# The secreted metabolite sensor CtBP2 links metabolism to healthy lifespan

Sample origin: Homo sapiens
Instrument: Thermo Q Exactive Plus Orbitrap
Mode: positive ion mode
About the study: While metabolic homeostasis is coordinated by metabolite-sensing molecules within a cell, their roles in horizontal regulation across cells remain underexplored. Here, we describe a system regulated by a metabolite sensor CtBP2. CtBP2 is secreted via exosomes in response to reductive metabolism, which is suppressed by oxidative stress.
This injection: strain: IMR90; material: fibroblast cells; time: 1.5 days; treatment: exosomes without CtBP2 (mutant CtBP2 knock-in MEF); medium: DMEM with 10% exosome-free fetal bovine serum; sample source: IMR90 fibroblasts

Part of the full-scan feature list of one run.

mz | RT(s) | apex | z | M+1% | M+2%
132.077 | 1024 | 2.4e5 | - | - | -
61.040 | 1026 | 1.5e5 | 1 | 2 | -
132.077 | 1027 | 2.6e5 | - | - | -
132.077 | 1033 | 2.8e5 | - | - | -
258.110 | 1036 | 2.8e5 | - | - | -
216.063 | 1039 | 5.3e5 | - | - | -
216.063 | 1045 | 2.3e6 | 1 | 0 | 1
258.110 | 1048 | 6.5e6 | 1 | 9 | -
515.212 | 1048 | 6.2e5 | 1 | 16 | -
473.165 | 1048 | 1.6e5 | - | - | -
664.116 | 1050 | 3.2e5 | 1 | 22 | -
332.561 | 1051 | 1.9e6 | 1 | 4 | -
333.063 | 1052 | 4.3e5 | - | - | -
114.091 | 1053 | 1.6e5 | - | - | -
114.091 | 1055 | 3.3e5 | - | - | -
183.086 | 1056 | 7.7e5 | - | - | -
165.076 | 1056 | 1.7e5 | - | - | -
183.086 | 1059 | 1.3e7 | - | - | -
165.076 | 1059 | 1.2e6 | - | - | -
114.091 | 1059 | 4.3e5 | 1 | 6 | -
147.065 | 1059 | 4.1e5 | 1 | 5 | -
111.044 | 1059 | 1.5e5 | - | - | -
132.077 | 1059 | 3.5e5 | - | - | -
165.076 | 1060 | 3.3e6 | - | - | -
423.601 | 1060 | 2.4e5 | - | - | -
183.086 | 1061 | 3.4e7 | - | - | -
200.112 | 1061 | 1.1e6 | 1 | 6 | 1
111.044 | 1062 | 6.3e5 | - | - | -
183.086 | 1063 | 6.6e7 | - | - | -
129.054 | 1063 | 2.5e6 | - | - | -
83.049 | 1063 | 5.6e5 | - | - | -
392.124 | 1063 | 5.0e5 | 2 | 25 | -
301.085 | 1063 | 2.3e5 | 1 | 26 | -
69.033 | 1064 | 5.3e5 | 1 | 8 | -
99.044 | 1064 | 5.1e5 | - | - | -
452.321 | 1064 | 2.0e5 | 1 | 35 | -
365.147 | 1064 | 2.0e5 | - | - | -
61.028 | 1064 | 1.6e5 | - | - | -
183.082 | 1064 | 6.9e5 | - | - | -
365.152 | 1064 | 4.8e5 | - | - | -
85.028 | 1064 | 4.0e5 | 1 | 8 | -
193.141 | 1064 | 1.6e5 | - | - | -
183.114 | 1064 | 1.6e5 | - | - | -
111.044 | 1065 | 9.0e5 | - | - | -
308.100 | 1065 | 1.8e6 | 1 | 9 | 5
83.049 | 1065 | 7.0e5 | - | - | -
99.044 | 1065 | 6.3e5 | - | - | -
126.022 | 1065 | 2.2e5 | - | - | -
365.085 | 1065 | 1.6e5 | 1 | 8 | -
192.138 | 1066 | 1.0e6 | - | - | -
365.176 | 1066 | 7.7e5 | 1 | 10 | -
61.028 | 1066 | 1.5e5 | - | - | -
129.054 | 1067 | 2.7e6 | - | - | -
111.044 | 1067 | 1.1e6 | - | - | -
83.049 | 1067 | 7.2e5 | - | - | -
435.294 | 1067 | 6.2e5 | - | - | -
193.070 | 1067 | 2.1e5 | - | - | -
365.164 | 1068 | 9.5e7 | 1 | 14 | -
183.082 | 1068 | 7.5e5 | - | - | -
85.028 | 1068 | 5.0e5 | - | - | -
175.060 | 1068 | 3.6e5 | - | - | -
87.044 | 1068 | 3.0e5 | - | - | -
61.028 | 1068 | 1.8e5 | - | - | -
183.078 | 1068 | 1.8e5 | - | - | -
126.022 | 1068 | 1.7e5 | - | - | -
183.116 | 1068 | 1.7e5 | - | - | -
183.058 | 1069 | 2.4e5 | - | - | -
221.042 | 1069 | 6.3e6 | 1 | 6 | 8
387.146 | 1069 | 1.8e6 | 1 | 15 | -
205.068 | 1069 | 7.6e5 | - | - | -
376.149 | 1069 | 7.0e5 | 2 | 37 | -
285.110 | 1069 | 5.1e5 | 2 | 22 | -
473.250 | 1069 | 2.3e5 | - | - | -
384.138 | 1069 | 1.6e5 | - | - | -
99.044 | 1070 | 6.8e5 | 1 | 8 | -
365.174 | 1070 | 8.1e5 | 1 | 11 | -
69.033 | 1070 | 7.2e5 | - | - | -
93.055 | 1070 | 5.5e5 | - | - | -
87.044 | 1070 | 2.7e5 | - | - | -
61.028 | 1070 | 2.3e5 | - | - | -
165.076 | 1071 | 1.1e7 | 1 | 6 | -
367.168 | 1071 | 2.3e6 | - | - | -
117.054 | 1071 | 1.9e5 | - | - | -
185.093 | 1071 | 1.8e5 | - | - | -
436.298 | 1071 | 1.6e5 | 1 | 19 | -
147.065 | 1072 | 3.3e6 | - | - | -
85.028 | 1072 | 5.5e5 | 1 | 6 | -
365.180 | 1072 | 3.5e5 | 1 | 14 | -
83.049 | 1072 | 7.5e5 | - | - | -
183.086 | 1073 | 9.8e7 | 1 | 0 | -
69.033 | 1073 | 8.3e5 | 1 | 6 | -
75.044 | 1073 | 2.9e5 | - | - | -
185.101 | 1073 | 1.7e5 | - | - | -
93.055 | 1074 | 5.9e5 | - | - | -
184.089 | 1074 | 6.9e6 | 1 | 18 | -
147.065 | 1074 | 3.8e6 | 1 | 6 | -
129.054 | 1074 | 3.1e6 | 1 | 7 | -
111.044 | 1074 | 1.2e6 | - | - | -
87.044 | 1074 | 2.9e5 | - | - | -
183.058 | 1074 | 2.7e5 | - | - | -
